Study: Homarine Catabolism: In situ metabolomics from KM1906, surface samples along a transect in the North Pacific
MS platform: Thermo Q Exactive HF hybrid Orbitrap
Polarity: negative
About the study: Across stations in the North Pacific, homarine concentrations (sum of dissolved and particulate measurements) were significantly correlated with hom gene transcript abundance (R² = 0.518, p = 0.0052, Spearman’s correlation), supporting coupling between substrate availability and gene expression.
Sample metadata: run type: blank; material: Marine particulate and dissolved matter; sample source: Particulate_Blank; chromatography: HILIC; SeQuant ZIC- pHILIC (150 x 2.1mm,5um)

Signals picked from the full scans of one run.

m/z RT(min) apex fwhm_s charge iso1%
298.914 2.04 6.5e4 13 - -
237.134 2.05 1.3e5 7 - -
98.948 2.05 1.0e5 7 - -
87.008 2.05 9.1e4 20 - -
138.019 2.07 1.8e5 11 - -
165.963 2.07 1.8e5 7 - -
117.018 2.07 8.4e4 36 - -
227.057 2.07 5.1e4 13 - -
243.124 2.08 1.5e5 9 - -
146.024 2.08 1.2e5 13 - -
189.113 2.08 1.0e5 6 - -
206.033 2.08 9.9e4 9 - -
344.978 2.08 8.6e4 7 - -
150.049 2.08 6.8e4 7 - -
283.630 2.08 6.0e4 12 - -
61.037 2.08 5.4e4 7 - -
109.040 2.10 4.2e5 5 - -
107.035 2.10 3.4e5 5 - -
181.991 2.10 3.1e5 9 - -
82.040 2.10 2.6e5 8 - -
132.056 2.10 1.9e5 7 - -
145.051 2.10 1.8e5 14 - -
82.029 2.10 1.4e5 20 - -
159.066 2.10 1.1e5 5 - -
170.027 2.10 6.3e4 10 - -
451.330 2.10 5.7e4 7 - -
215.082 2.10 5.5e4 7 - -
169.066 2.12 2.3e5 8 - -
187.018 2.12 2.1e5 8 - -
125.076 2.12 1.0e5 9 - -
288.909 2.12 9.1e4 16 - -
337.331 2.12 6.3e4 21 - -
123.074 2.13 9.4e4 5 - -
139.075 2.15 1.6e5 7 - -
116.933 2.15 1.0e5 62 - -
201.076 2.15 1.0e5 16 - -
61.036 2.15 6.3e4 13 - -
122.966 2.15 5.2e4 13 - -
114.935 2.16 2.3e5 8 - -
339.904 2.16 8.0e4 15 - -
214.145 2.18 2.9e5 7 - -
312.972 2.18 1.5e5 7 - -
390.950 2.18 1.5e5 5 - -
312.172 2.18 6.5e4 6 - -
135.044 2.19 3.3e5 7 - -
187.061 2.19 9.7e4 7 - -
135.035 2.19 7.1e4 34 - -
157.086 2.21 3.4e5 18 - -
173.118 2.21 2.7e5 8 - -
197.061 2.21 1.3e5 6 - -
241.217 2.21 9.4e4 6 - -
151.092 2.21 6.9e4 4 - -
72.992 2.21 6.1e4 10 - -
265.157 2.21 5.0e4 9 - -
169.086 2.22 1.7e5 12 - -
273.065 2.22 1.6e5 7 - -
164.035 2.22 7.2e4 16 - -
217.108 2.24 1.3e5 10 - -
149.000 2.24 1.2e5 7 - -
113.060 2.24 8.2e4 7 - -
154.086 2.26 1.9e5 36 - -
115.039 2.26 1.6e5 16 - -
227.093 2.26 1.5e5 20 - -
94.000 2.26 1.4e5 5 - -
336.899 2.26 1.4e5 27 - -
221.154 2.26 1.1e5 17 - -
136.947 2.26 9.2e4 39 - -
167.087 2.27 4.6e5 7 - -
75.961 2.27 4.5e5 5 - -
185.081 2.27 4.3e5 5 - -
75.989 2.27 3.8e5 5 - -
165.040 2.27 2.0e5 6 - -
107.049 2.27 1.1e5 7 - -
94.997 2.27 1.0e5 6 - -
99.044 2.27 7.9e4 19 - -
229.050 2.27 7.7e4 4 - -
123.925 2.27 6.3e4 11 - -
151.039 2.29 3.6e5 6 - -
133.991 2.29 2.6e5 9 - -
61.017 2.29 2.2e5 5 - -
136.070 2.29 1.9e5 5 - -
163.076 2.29 1.2e5 11 - -
78.918 2.29 1.0e5 63 - -
143.070 2.30 3.4e5 6 - -
199.025 2.30 2.8e5 4 - -
211.912 2.30 2.8e5 5 - -
187.097 2.30 1.8e5 13 - -
215.092 2.30 1.6e5 9 - -
330.161 2.30 1.4e5 4 - -
125.060 2.30 1.4e5 5 - -
157.050 2.30 1.3e5 5 - -
173.081 2.30 1.2e5 12 - -
227.088 2.30 1.1e5 19 - -
245.103 2.30 9.2e4 4 - -
141.091 2.30 8.4e4 5 - -
165.018 2.30 8.1e4 76 - -
155.070 2.30 7.7e4 4 - -
63.961 2.30 7.0e4 45 - -
171.065 2.32 2.2e5 5 - -
308.147 2.32 2.0e5 4 - -
203.092 2.32 1.6e5 6 - -
159.066 2.32 1.5e5 7 - -
135.011 2.32 1.2e5 8 - -
127.075 2.32 1.1e5 10 - -
100.039 2.32 7.2e4 9 - -
61.001 2.33 2.6e5 28 - -
243.160 2.33 2.4e5 4 - -
121.075 2.33 2.2e5 4 - -
247.119 2.33 2.0e5 4 - -
188.092 2.33 1.3e5 5 - -
312.171 2.33 1.1e5 15 - -
171.024 2.33 9.5e4 9 - -
122.071 2.33 8.2e4 5 - -
204.124 2.33 6.6e4 6 - -
75.008 2.35 3.4e5 152 - -
264.121 2.35 1.6e5 4 - -
212.134 2.35 1.4e5 20 - -
289.061 2.35 1.2e5 7 - -
170.996 2.35 1.0e5 30 - -
140.965 2.35 8.7e4 20 - -
288.909 2.35 6.5e4 6 - -
90.970 2.36 2.8e5 16 - -
102.055 2.36 1.7e5 117 - -
122.966 2.36 7.6e4 6 - -
310.902 2.38 1.8e5 11 - -
82.029 2.38 1.0e5 13 - -
72.992 2.38 7.6e4 15 - -
232.924 2.39 4.2e5 77 - -
123.901 2.39 8.5e4 30 - -
128.034 2.39 7.0e4 23 - -
115.003 2.39 5.1e4 15 - -
61.017 2.41 3.7e5 9 - -
300.979 2.41 2.1e5 13 - -
212.235 2.41 1.9e5 10 - -
134.959 2.41 1.4e5 29 - -
155.946 2.41 1.3e5 24 - -
170.027 2.41 5.2e4 7 - -
132.056 2.42 4.5e5 5 - -
120.056 2.42 2.9e5 8 - -
145.051 2.42 2.0e5 11 - -
212.131 2.42 1.4e5 30 - -
134.035 2.42 1.2e5 8 - -
164.034 2.42 7.4e4 30 - -
173.957 2.44 2.2e5 44 - -
229.038 2.44 7.0e4 7 - -
157.011 2.44 6.8e4 12 - -
292.892 2.46 1.5e5 23 - -
76.990 2.46 1.1e5 19 - -
87.008 2.46 5.0e4 5 - -
114.935 2.47 1.9e5 9 - -
123.968 2.47 4.7e4 6 - -
116.933 2.49 1.1e5 35 - -
135.035 2.49 5.8e4 7 - -
337.906 2.50 2.0e5 23 - -
174.954 2.50 1.5e5 36 - -
376.934 2.52 1.4e5 9 - -
126.986 2.52 1.2e5 12 - -
283.630 2.52 5.7e4 6 - -
68.013 2.53 8.8e4 25 - -
65.997 2.55 1.4e5 7 - -
298.957 2.55 1.2e5 23 - -
188.092 2.55 6.6e4 6 - -
122.966 2.55 5.9e4 22 - -
214.081 2.56 4.2e5 7 - -
339.904 2.56 1.1e5 23 - -
201.112 2.56 7.5e4 11 - -
134.972 2.56 6.1e4 13 - -
212.133 2.58 1.2e5 9 - -
140.009 2.60 1.3e5 25 - -
195.905 2.60 6.1e4 12 - -
292.192 2.61 8.3e4 30 - -
133.086 2.61 7.4e4 15 - -
123.901 2.64 7.6e4 7 - -
112.998 2.64 6.1e4 15 - -
61.036 2.64 4.6e4 9 - -
88.039 2.66 6.1e4 12 - -
107.035 2.67 3.2e5 9 - -
92.024 2.67 1.2e5 5 - -
148.051 2.67 6.6e4 6 - -
227.057 2.67 5.1e4 5 - -
77.968 2.69 2.6e5 243 - -
68.013 2.69 1.3e5 12 - -
227.083 2.69 9.8e4 25 - -
61.001 2.70 2.8e5 27 - -
95.024 2.70 8.5e4 28 - -
219.175 2.70 7.2e4 18 - -
132.056 2.72 1.9e5 11 - -
107.049 2.72 5.7e4 31 - -
99.044 2.72 4.9e4 14 - -
288.909 2.75 7.1e4 29 - -
61.017 2.77 3.8e5 11 - -
211.912 2.77 2.6e5 10 - -
123.055 2.77 1.0e5 7 - -
171.066 2.77 6.4e4 12 - -
283.630 2.77 6.1e4 31 - -
172.006 2.77 6.0e4 9 - -
212.240 2.78 1.1e5 19 - -
358.881 2.78 7.1e4 9 - -
117.018 2.78 6.8e4 31 - -
63.961 2.78 6.2e4 14 - -
269.249 2.80 9.3e4 41 - -
265.148 2.81 8.7e4 16 - -
471.943 2.81 8.2e4 49 - -
115.003 2.81 6.5e4 23 - -
91.029 2.84 1.8e5 22 - -
65.013 2.84 9.6e4 5 - -
337.330 2.84 6.4e4 12 - -
227.078 2.86 1.1e5 17 - -
61.036 2.86 7.1e4 5 - -
138.941 2.86 7.1e4 9 - -
215.082 2.86 7.0e4 10 - -
221.154 2.89 1.2e5 23 - -
248.080 2.89 1.1e5 33 - -
188.092 2.89 6.7e4 18 - -
474.286 2.90 8.4e4 35 - -
276.932 2.90 6.2e4 14 - -
114.019 2.93 1.1e5 7 - -
65.997 2.93 1.0e5 12 - -
148.051 2.93 9.7e4 8 - -
82.029 2.93 8.9e4 12 - -
117.055 2.93 8.8e4 34 - -
227.057 2.93 8.3e4 25 - -
107.043 2.93 7.2e4 19 - -
134.035 2.93 7.1e4 7 - -
167.001 2.93 6.8e4 12 - -
85.028 2.95 4.4e5 11 - -
114.935 2.95 2.0e5 15 - -
307.957 2.95 8.2e4 20 - -
298.913 2.95 7.3e4 9 - -
126.904 2.95 6.4e4 11 - -
385.934 2.97 9.0e4 24 - -
101.023 2.97 7.6e4 14 - -
285.271 2.97 6.1e4 9 - -
128.034 2.97 5.9e4 14 - -
128.053 3.00 8.6e4 16 - -
88.039 3.00 8.1e4 18 - -
138.038 3.00 5.6e4 7 - -
185.154 3.00 4.8e4 14 - -
95.975 3.01 1.4e5 33 - -
241.217 3.01 7.8e4 17 - -
369.301 3.01 5.7e4 8 - -
126.952 3.01 5.4e4 9 - -
61.001 3.07 2.1e5 6 - -
196.910 3.07 1.2e5 19 - -
99.019 3.09 5.0e4 6 - -
198.954 3.10 8.0e4 30 - -
227.075 3.13 1.2e5 17 - -
132.056 3.13 1.0e5 9 - -
146.024 3.13 7.8e4 36 - -
93.018 3.15 1.3e5 4 - -
135.987 3.15 1.3e5 19 - -
112.998 3.15 1.1e5 26 - -
71.013 3.15 8.2e4 28 - -
95.024 3.15 7.7e4 8 - -
130.057 3.15 7.2e4 6 - -
87.008 3.15 6.9e4 30 - -
171.066 3.15 5.2e4 9 - -
114.935 3.17 1.9e5 29 - -
157.011 3.17 1.2e5 43 - -
68.024 3.17 7.7e4 5 - -
63.961 3.17 5.8e4 8 - -
145.086 3.17 4.6e4 11 - -
212.016 3.18 1.9e5 26 - -
194.939 3.18 1.4e5 85 - -
288.909 3.18 8.2e4 18 - -
61.017 3.20 3.3e5 20 - -
212.240 3.20 2.2e5 21 - -
138.019 3.20 1.1e5 31 - -
123.055 3.20 8.6e4 17 - -
117.018 3.20 8.2e4 8 - -
168.049 3.21 1.2e5 115 - -
172.006 3.21 5.4e4 9 - -
123.923 3.21 4.9e4 8 - -
157.122 3.23 4.1e5 291 - -
212.876 3.23 1.6e5 19 - -
135.970 3.23 1.5e5 33 - -
96.969 3.24 6.7e4 46 - -
298.913 3.24 6.3e4 7 - -
337.331 3.24 6.2e4 6 - -
61.001 3.26 2.0e5 17 - -
212.019 3.26 1.5e5 16 - -
292.192 3.26 7.7e4 14 - -
164.034 3.26 7.2e4 11 - -
211.062 3.26 6.5e4 6 - -
165.018 3.27 9.5e4 14 - -
135.035 3.27 7.9e4 42 - -
272.884 3.29 9.3e4 8 - -
265.148 3.29 8.3e4 5 - -
173.081 3.29 7.4e4 6 - -
122.966 3.29 6.4e4 6 - -
123.900 3.30 7.0e4 21 - -
99.008 3.30 5.2e4 5 - -
136.990 3.32 2.2e5 17 - -
248.080 3.32 9.2e4 37 - -
128.941 3.32 8.7e4 13 - -
143.107 3.33 3.2e5 38 - -
212.132 3.33 1.8e5 72 - -
94.930 3.33 1.1e5 12 - -
238.127 3.33 1.0e5 49 - -
95.028 3.33 9.2e4 12 - -
248.765 3.33 6.1e4 5 - -
212.235 3.36 4.5e5 11 - -
286.912 3.36 1.8e5 28 - -
155.946 3.36 8.6e4 22 - -
88.039 3.36 7.0e4 9 - -
208.934 3.38 3.7e5 105 - -
95.024 3.38 7.5e4 9 - -
117.055 3.38 7.2e4 10 - -
61.969 3.38 7.0e4 8 - -
82.040 3.39 2.3e5 5 - -
82.029 3.39 1.9e5 9 - -
68.013 3.39 1.8e5 10 - -
65.997 3.39 1.6e5 8 - -
92.024 3.39 1.3e5 23 - -
81.045 3.39 1.2e5 9 - -
100.039 3.39 8.1e4 14 - -
109.040 3.42 3.4e5 9 - -
91.029 3.42 3.3e5 6 - -
120.056 3.42 2.8e5 5 - -
145.051 3.42 2.5e5 6 - -
121.051 3.42 2.1e5 4 - -
148.051 3.42 1.3e5 10 - -
136.050 3.42 1.0e5 9 - -
171.102 3.42 8.7e4 56 - -
74.990 3.42 5.8e4 21 - -
227.057 3.44 7.6e4 12 - -
339.904 3.44 7.5e4 6 - -
211.278 3.46 1.5e5 27 - -
61.115 3.46 1.3e5 14 - -
187.116 3.46 8.2e4 16 - -
227.070 3.49 1.2e5 35 - -
150.988 3.49 7.6e4 18 - -
107.049 3.50 5.5e4 17 - -
169.069 3.52 1.4e5 15 - -
165.018 3.52 7.0e4 9 - -
122.966 3.52 6.1e4 22 - -
132.056 3.53 2.2e5 5 - -
265.148 3.53 6.5e4 6 - -
219.175 3.55 8.2e4 6 - -
326.188 3.55 5.8e4 8 - -
284.941 3.55 5.3e4 7 - -
78.966 3.56 2.3e5 212 - -
170.996 3.56 9.2e4 60 - -
292.192 3.56 8.1e4 23 - -
112.970 3.56 6.3e4 13 - -
195.906 3.56 5.5e4 5 - -
168.999 3.58 1.8e5 19 - -
249.977 3.59 4.2e5 440 - -
213.012 3.59 2.2e5 20 - -
339.200 3.59 1.3e5 65 - -
163.062 3.59 6.3e4 8 - -
156.943 3.61 7.1e4 6 - -
75.993 3.61 4.8e4 6 - -
200.002 3.62 2.5e5 19 - -
88.039 3.62 5.6e4 11 - -
298.914 3.64 7.4e4 13 - -
276.932 3.64 5.9e4 7 - -
256.919 3.65 1.8e5 16 - -
103.039 3.65 8.2e4 39 - -
157.086 3.65 7.0e4 11 - -
253.217 3.65 6.4e4 12 - -
114.935 3.67 2.0e5 22 - -
249.970 3.67 1.7e5 160 - -
334.897 3.67 1.4e5 12 - -
358.880 3.67 7.1e4 16 - -
140.965 3.67 7.1e4 24 - -
164.035 3.67 5.4e4 13 - -
72.992 3.68 7.6e4 25 - -
173.081 3.68 6.9e4 29 - -
312.173 3.68 5.9e4 8 - -
151.039 3.68 5.2e4 10 - -
357.062 3.70 1.6e5 39 - -
201.113 3.70 1.0e5 21 - -
471.942 3.70 9.2e4 26 - -
136.947 3.70 9.1e4 28 - -
61.017 3.71 1.6e5 12 - -
212.240 3.71 9.7e4 15 - -
206.163 3.73 1.3e5 5 - -
326.188 3.73 6.2e4 6 - -
257.925 3.73 5.8e4 10 - -
117.055 3.74 7.0e4 14 - -
114.019 3.74 6.5e4 12 - -
115.039 3.76 3.9e5 45 - -
123.901 3.76 5.8e4 5 - -
172.097 3.78 6.9e4 28 - -
99.019 3.78 5.7e4 8 - -
188.093 3.79 6.7e4 43 - -
215.082 3.81 5.1e4 13 - -
121.051 3.82 9.8e4 6 - -
105.045 3.82 9.0e4 8 - -
101.023 3.82 7.5e4 55 - -
159.066 3.82 7.0e4 19 - -
123.923 3.82 4.7e4 18 - -
258.921 3.84 1.9e5 115 - -
120.056 3.84 1.2e5 11 - -
130.040 3.84 1.1e5 6 - -
118.040 3.84 8.0e4 12 - -
111.019 3.84 7.3e4 18 - -
257.925 3.84 5.8e4 6 - -
111.936 3.84 5.6e4 18 - -
